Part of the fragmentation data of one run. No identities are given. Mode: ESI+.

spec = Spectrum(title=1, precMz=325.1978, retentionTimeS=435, mz_array=[95.0842, 97.1016, 113.1345, 177.1663, 178.1693, 183.1219, 199.1603, 203.1461, 209.1806, 215.0708, 227.1929, 265.2596, 269.2197, 269.2513, 270.1428, 289.2847, 307.2512, 307.3068, 323.2677, 325.1959], intensity_array=[5, 2, 6, 4, 4, 2, 4, 4, 4, 3, 5, 6, 7, 3, 3, 4, 5, 4, 5, 100])

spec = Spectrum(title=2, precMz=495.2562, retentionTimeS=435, mz_array=[89.0373, 98.0600, 107.0790, 171.1059, 172.1119, 229.1154, 245.2114, 271.1699, 276.2668, 337.1125, 383.1115, 383.1394, 396.3582, 418.3106, 419.2145, 437.3419, 439.1915, 440.1621, 440.1989, 457.3265, 459.3577, 475.3294, 478.3887, 492.4067, 493.2921, 493.3241, 493.3799, 495.2531], intensity_array=[1, 2, 2, 1, 2, 2, 1, 2, 2, 1, 3, 2, 1, 1, 2, 1, 6, 2, 3, 2, 2, 2, 1, 1, 4, 4, 2, 100])

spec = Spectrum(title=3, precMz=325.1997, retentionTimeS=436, mz_array=[111.1169, 147.1156, 153.0856, 157.1143, 183.1399, 185.1552, 193.1179, 213.1979, 225.1837, 227.1982, 228.2381, 242.1621, 247.2473, 263.2629, 264.2241, 264.2442, 265.1987, 272.1054, 283.2376, 289.2549, 289.2858, 303.0925, 307.3007, 308.2685, 309.2527, 323.1922, 323.2585, 325.1981], intensity_array=[3, 4, 2, 3, 6, 3, 3, 4, 5, 3, 5, 2, 3, 2, 3, 2, 3, 2, 1, 3, 3, 3, 10, 2, 2, 4, 4, 100])

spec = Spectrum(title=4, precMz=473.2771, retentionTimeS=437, mz_array=[97.0990, 139.0029, 181.1624, 185.0108, 187.0284, 191.1715, 203.0231, 212.9916, 222.1416, 231.0110, 233.0822, 260.0645, 261.0891, 261.1028, 281.2467, 287.0718, 299.2555, 315.1300, 315.1494, 317.1535, 343.1132, 343.1507, 373.2395, 453.3448, 455.3490, 457.3172, 471.2357, 471.3211], intensity_array=[12, 11, 12, 18, 12, 11, 22, 16, 12, 14, 16, 11, 11, 12, 11, 23, 25, 13, 24, 11, 17, 24, 14, 11, 21, 14, 12, 100])

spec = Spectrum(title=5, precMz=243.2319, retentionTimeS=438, mz_array=[89.0588, 161.1303, 179.1436, 183.1762, 205.1994, 225.1681], intensity_array=[58, 80, 100, 82, 68, 70])

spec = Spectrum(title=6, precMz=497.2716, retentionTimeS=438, mz_array=[89.0285, 141.0745, 177.1175, 243.0875, 245.1324, 269.1359, 295.2151, 311.2453, 365.1916, 377.3178, 382.2830, 385.1450, 386.1509, 415.3313, 437.3412, 439.1638, 441.1638, 441.2088, 442.2030, 464.7278, 479.3919, 480.3309, 480.3690, 480.4005, 495.1522, 495.2595, 495.3399, 497.2693], intensity_array=[3, 4, 10, 4, 4, 4, 4, 5, 12, 4, 4, 5, 5, 3, 6, 4, 4, 18, 5, 3, 19, 4, 4, 4, 6, 59, 6, 100])

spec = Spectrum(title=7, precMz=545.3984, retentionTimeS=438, mz_array=[137.0522, 179.1131, 192.1065, 193.1188, 194.1080, 232.1362, 234.0820, 243.0393, 252.1575, 261.1062, 277.1149, 288.1137, 305.2155, 320.2393, 335.2070, 337.1039, 337.2093, 337.3755, 338.1006, 343.1804, 345.2004, 346.1609, 401.2746, 455.2839, 473.2851, 524.4649, 543.3527, 545.4039], intensity_array=[7, 8, 6, 7, 7, 7, 6, 6, 5, 5, 6, 5, 5, 5, 6, 36, 7, 5, 20, 7, 5, 6, 7, 5, 5, 5, 13, 100])

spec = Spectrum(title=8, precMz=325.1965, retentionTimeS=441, mz_array=[95.0822, 111.0773, 113.1217, 149.1340, 162.1039, 175.1314, 196.1505, 199.1712, 209.1880, 211.0453, 219.2153, 268.1210, 271.2361, 273.2530, 279.2007, 288.2859, 308.2583, 309.2911, 323.1420, 323.1802, 325.1974], intensity_array=[3, 2, 2, 4, 3, 3, 4, 2, 2, 2, 2, 3, 3, 3, 3, 3, 1, 2, 3, 3, 100])

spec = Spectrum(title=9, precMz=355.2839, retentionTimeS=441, mz_array=[115.0871, 133.1029, 135.1076, 163.1077, 165.1573, 193.1370, 196.1282, 228.1105, 231.1450, 239.2052, 254.2984, 265.2645, 280.2271, 281.2086, 295.2802, 302.2881, 313.2942, 315.1555, 317.2458, 319.2832, 325.2493, 331.2796, 332.9048, 353.0640, 353.2703, 355.2795], intensity_array=[18, 16, 19, 21, 19, 16, 5, 8, 13, 18, 13, 16, 14, 22, 17, 19, 11, 11, 16, 16, 9, 38, 5, 11, 28, 100])

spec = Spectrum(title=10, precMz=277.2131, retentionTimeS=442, mz_array=[107.0760, 206.1779, 235.2215, 241.1162, 249.1984, 275.2225], intensity_array=[100, 65, 48, 35, 70, 63])

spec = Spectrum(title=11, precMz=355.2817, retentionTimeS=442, mz_array=[131.0857, 133.1055, 161.0944, 177.1658, 179.0695, 185.1684, 213.1853, 219.1707, 222.0503, 230.1380, 235.1132, 251.1912, 253.1129, 301.2512, 311.1519, 311.2749, 313.2716, 313.3041, 319.3040, 331.2979, 332.2931, 337.1501, 353.2591, 353.3234, 355.2802], intensity_array=[7, 11, 10, 13, 7, 6, 6, 8, 6, 8, 10, 7, 8, 9, 8, 6, 8, 9, 5, 13, 4, 5, 9, 6, 100])

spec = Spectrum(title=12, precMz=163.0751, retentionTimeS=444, mz_array=[105.0317, 163.0741], intensity_array=[79, 100])

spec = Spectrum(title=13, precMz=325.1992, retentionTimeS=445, mz_array=[83.0882, 122.0982, 153.1408, 181.1659, 193.1788, 197.2274, 198.2315, 211.2045, 213.0155, 227.1911, 269.1255, 273.2625, 280.2239, 292.7856, 303.2141, 307.2682, 309.2267, 325.1997], intensity_array=[11, 6, 8, 7, 8, 9, 6, 3, 5, 7, 10, 8, 5, 3, 7, 6, 7, 100])

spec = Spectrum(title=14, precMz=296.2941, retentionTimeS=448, mz_array=[100.0697, 102.0929, 109.0945, 111.1272, 139.1161, 143.1102, 149.0950, 153.2021, 159.0840, 163.1024, 171.1189, 183.1259, 198.1717, 212.1996, 219.1829, 227.0560, 232.1940, 249.2191, 256.2234, 265.2489, 277.2079, 279.1779, 279.2085, 294.1801], intensity_array=[99, 58, 51, 29, 61, 54, 41, 24, 74, 58, 42, 47, 27, 61, 55, 47, 46, 43, 45, 43, 100, 49, 100, 39])

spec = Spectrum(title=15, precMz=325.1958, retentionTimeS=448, mz_array=[97.1040, 121.8472, 135.1180, 141.0987, 161.1346, 169.1595, 196.9979, 245.1954, 247.2450, 268.1674, 269.1301, 270.1835, 294.2914, 307.1434, 307.2415, 309.1396, 323.0998, 323.2323, 325.1982], intensity_array=[7, 7, 7, 7, 6, 7, 8, 7, 4, 6, 4, 6, 5, 3, 8, 6, 6, 14, 100])

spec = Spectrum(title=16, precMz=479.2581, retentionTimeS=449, mz_array=[95.0851, 97.0665, 101.0619, 107.0492, 123.0765, 149.0559, 151.0785, 159.0902, 179.1084, 206.0786, 214.0799, 225.0819, 229.0768, 239.1268, 265.1610, 291.1748, 291.2613, 315.3087, 341.2154, 394.9646, 410.3658, 423.1971, 424.2047, 460.3456, 462.3488, 463.3336, 477.3300, 479.2636], intensity_array=[5, 5, 6, 6, 5, 5, 6, 5, 5, 5, 7, 5, 5, 6, 7, 5, 5, 8, 5, 5, 5, 8, 8, 5, 5, 5, 5, 100])

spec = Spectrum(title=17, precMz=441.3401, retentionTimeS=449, mz_array=[95.0563, 95.0898, 105.0083, 107.0814, 109.1025, 121.1046, 123.1111, 143.1094, 175.1460, 177.1662, 189.1226, 205.1908, 233.0862, 234.2011, 235.1769, 290.1705, 291.2208, 303.2169, 324.2803, 327.2885, 345.2725, 423.3127, 423.3426, 423.3641, 425.3250, 439.2867, 439.3299, 439.3559], intensity_array=[37, 29, 34, 30, 59, 35, 66, 37, 100, 55, 91, 45, 43, 28, 37, 34, 30, 31, 33, 28, 43, 39, 50, 61, 32, 42, 38, 35])

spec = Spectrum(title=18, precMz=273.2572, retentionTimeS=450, mz_array=[93.0724, 150.1361, 163.1175, 163.1507, 164.1419, 175.1490, 177.1537, 189.1488, 191.1613, 192.1715, 203.1517, 203.1742, 256.1796, 257.2351, 267.0601, 273.2599], intensity_array=[9, 10, 7, 31, 9, 5, 7, 8, 11, 9, 6, 9, 7, 6, 14, 100])

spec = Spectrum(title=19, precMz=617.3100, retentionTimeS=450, mz_array=[179.0638, 233.0467, 259.0296, 269.1190, 269.1393, 275.0114, 275.1230, 315.0124, 315.0590, 315.1004, 316.0998, 317.1461, 331.0863, 333.1085, 337.0994, 351.1386, 389.1732, 459.1653, 487.1244, 487.1711, 543.2163, 543.2404, 561.2202, 561.2540, 562.2665, 615.4170, 615.4688, 617.3070], intensity_array=[12, 3, 3, 8, 15, 4, 3, 3, 5, 14, 3, 4, 7, 3, 3, 3, 3, 3, 4, 4, 3, 5, 4, 9, 4, 9, 4, 100])

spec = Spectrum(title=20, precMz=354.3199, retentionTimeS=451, mz_array=[95.0893, 112.0473, 131.0874, 163.1157, 172.9605, 183.1727, 193.1913, 275.2535, 280.1120, 285.2304, 317.1242, 317.2836, 331.2444, 331.3043, 332.3139, 334.2594, 335.2156, 339.2030, 349.3079, 352.1758, 352.2804, 354.3195], intensity_array=[28, 30, 33, 34, 12, 30, 32, 22, 29, 19, 17, 21, 20, 63, 35, 22, 22, 8, 31, 35, 31, 100])

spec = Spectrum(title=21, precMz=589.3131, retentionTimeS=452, mz_array=[99.1215, 101.0838, 108.0878, 117.0898, 135.0003, 171.0282, 186.0087, 221.1974, 233.1734, 234.1511, 239.1167, 249.1582, 251.1220, 291.1181, 292.1982, 293.2298, 295.1543, 309.2120, 328.1570, 337.1062, 377.2523, 379.2039, 411.3644, 436.3138, 569.4427, 586.4600, 587.4049, 589.3118], intensity_array=[8, 9, 12, 20, 8, 7, 10, 9, 20, 8, 8, 12, 15, 12, 12, 12, 14, 10, 10, 8, 15, 10, 14, 8, 8, 11, 100, 70])

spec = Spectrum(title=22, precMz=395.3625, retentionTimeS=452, mz_array=[97.0883, 98.9876, 105.0738, 107.0882, 113.1223, 117.0616, 133.1010, 147.1135, 154.0810, 159.0695, 163.1439, 173.1402, 179.1068, 181.1841, 195.1377, 201.1576, 231.2007, 239.1768, 241.2028, 247.1699, 255.2017, 256.2104, 273.1820, 283.2499, 379.3151, 380.3188, 393.2655, 393.3464], intensity_array=[39, 40, 39, 59, 38, 33, 45, 41, 45, 39, 33, 36, 34, 39, 58, 39, 36, 33, 36, 58, 38, 44, 33, 49, 35, 60, 42, 100])

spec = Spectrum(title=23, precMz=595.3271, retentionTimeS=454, mz_array=[89.0250, 99.0050, 175.0749, 180.9911, 206.8293, 228.1631, 237.0567, 245.9820, 253.0510, 262.9733, 279.2265, 293.1106, 295.1893, 337.2320, 349.1681, 359.2162, 409.0969, 465.1826, 466.1607, 521.2021, 521.2449, 539.1439, 539.2733, 540.2530, 579.4376, 593.3703, 593.4031, 595.3248], intensity_array=[18, 19, 10, 100, 12, 12, 13, 11, 16, 14, 12, 36, 11, 15, 23, 11, 15, 13, 11, 16, 11, 11, 15, 12, 15, 14, 14, 32])

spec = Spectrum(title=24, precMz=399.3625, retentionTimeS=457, mz_array=[123.0470, 125.1336, 127.1093, 131.0873, 132.1015, 161.0990, 171.1031, 187.1427, 197.0181, 215.1216, 215.1762, 227.1820, 242.1898, 275.1496, 285.2325, 298.2296, 317.2057, 321.2777, 339.3425, 341.3187, 365.3345, 369.3224, 380.3238, 381.2607, 381.3242, 383.3337, 397.2942, 399.3630], intensity_array=[31, 26, 23, 28, 29, 24, 27, 26, 24, 26, 40, 22, 22, 27, 25, 26, 22, 21, 24, 21, 29, 23, 20, 30, 42, 20, 29, 100])

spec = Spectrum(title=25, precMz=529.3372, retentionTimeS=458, mz_array=[151.0700, 165.0538, 167.0544, 177.0565, 179.0638, 193.1355, 205.0300, 221.0411, 223.0612, 223.7720, 224.0686, 225.0451, 251.0536, 269.0500, 272.3023, 279.0890, 279.1142, 305.1630, 325.1263, 337.0990, 381.1916, 491.2841, 494.3697, 496.3825, 526.3925, 527.2965, 527.3384, 527.3856], intensity_array=[18, 14, 18, 34, 21, 34, 14, 22, 36, 17, 24, 16, 100, 20, 21, 14, 30, 15, 56, 15, 83, 21, 15, 17, 15, 14, 15, 17])

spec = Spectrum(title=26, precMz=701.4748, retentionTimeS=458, mz_array=[89.0610, 139.1136, 215.0322, 262.1876, 263.0772, 267.1023, 275.0652, 275.2740, 285.1100, 306.0331, 309.0252, 311.2533, 311.2858, 365.1299, 375.2619, 385.0629, 412.1417, 426.0846, 431.2870, 440.3915, 546.3516, 557.2950, 559.2967, 610.3319, 698.4755, 699.3948, 699.4474, 701.4842], intensity_array=[4, 4, 4, 4, 4, 5, 4, 5, 5, 4, 4, 4, 4, 7, 5, 5, 4, 4, 4, 4, 5, 4, 4, 4, 5, 4, 9, 100])

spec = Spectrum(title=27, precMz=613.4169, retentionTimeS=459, mz_array=[121.1035, 159.0943, 169.1159, 176.1219, 244.1424, 253.0399, 253.2023, 258.9915, 268.1658, 269.1562, 281.1645, 293.2079, 300.1553, 305.2284, 309.2854, 310.2738, 313.2318, 317.1671, 329.2035, 330.2655, 365.1246, 420.3572, 421.3241, 427.3577, 428.3474, 438.3183, 611.4235, 611.9071], intensity_array=[42, 31, 31, 40, 31, 40, 35, 33, 32, 43, 43, 32, 32, 36, 35, 43, 41, 51, 33, 37, 49, 33, 37, 62, 54, 31, 72, 100])

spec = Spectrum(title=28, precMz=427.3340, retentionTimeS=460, mz_array=[109.1072, 111.1106, 112.0887, 141.0912, 160.1264, 166.0892, 166.1180, 167.0633, 175.1369, 199.1488, 205.1637, 207.1304, 221.1421, 226.1792, 235.1628, 240.2460, 245.0772, 247.2179, 267.2056, 309.2473, 337.2669, 341.3010, 349.2892, 407.3206, 425.2431, 425.3108, 425.3426, 427.3340], intensity_array=[5, 4, 4, 4, 4, 6, 5, 4, 4, 3, 4, 5, 10, 4, 4, 4, 3, 4, 4, 5, 4, 3, 3, 5, 5, 10, 13, 100])

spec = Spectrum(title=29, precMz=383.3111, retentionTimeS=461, mz_array=[84.0927, 95.0776, 99.0474, 113.0466, 155.0885, 161.1250, 173.0484, 185.0221, 223.1769, 239.2375, 240.2385, 243.1534, 253.1505, 258.1608, 313.1366, 347.0994, 349.2833, 360.1978, 363.2954, 365.1352, 366.3917, 368.3334, 381.1135, 381.2575, 381.2964, 381.3510], intensity_array=[42, 34, 39, 39, 32, 29, 36, 25, 38, 38, 55, 36, 32, 40, 14, 35, 28, 27, 25, 25, 24, 48, 42, 42, 59, 100])

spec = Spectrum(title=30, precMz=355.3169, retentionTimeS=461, mz_array=[95.0601, 97.0912, 131.0268, 137.0962, 169.1190, 205.1905, 213.1652, 221.1785, 223.1973, 225.1830, 230.1354, 235.2060, 241.2144, 247.0632, 257.1818, 265.1150, 296.1492, 320.2647, 331.2453, 331.2979, 331.3068, 332.0145, 332.2041, 332.3070, 337.3087, 338.3348, 353.1288, 353.2475], intensity_array=[33, 31, 34, 23, 37, 39, 39, 35, 23, 34, 32, 24, 34, 23, 26, 33, 27, 38, 24, 88, 100, 30, 32, 70, 42, 29, 32, 29])

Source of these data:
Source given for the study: environmental samples
Acquired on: maXis
Run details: setting: temperate forest facility; treatment: cadaver decomposition; material: soil swab near human cadaver; method: reverse phase C18, positive ESI, maXis II
Study: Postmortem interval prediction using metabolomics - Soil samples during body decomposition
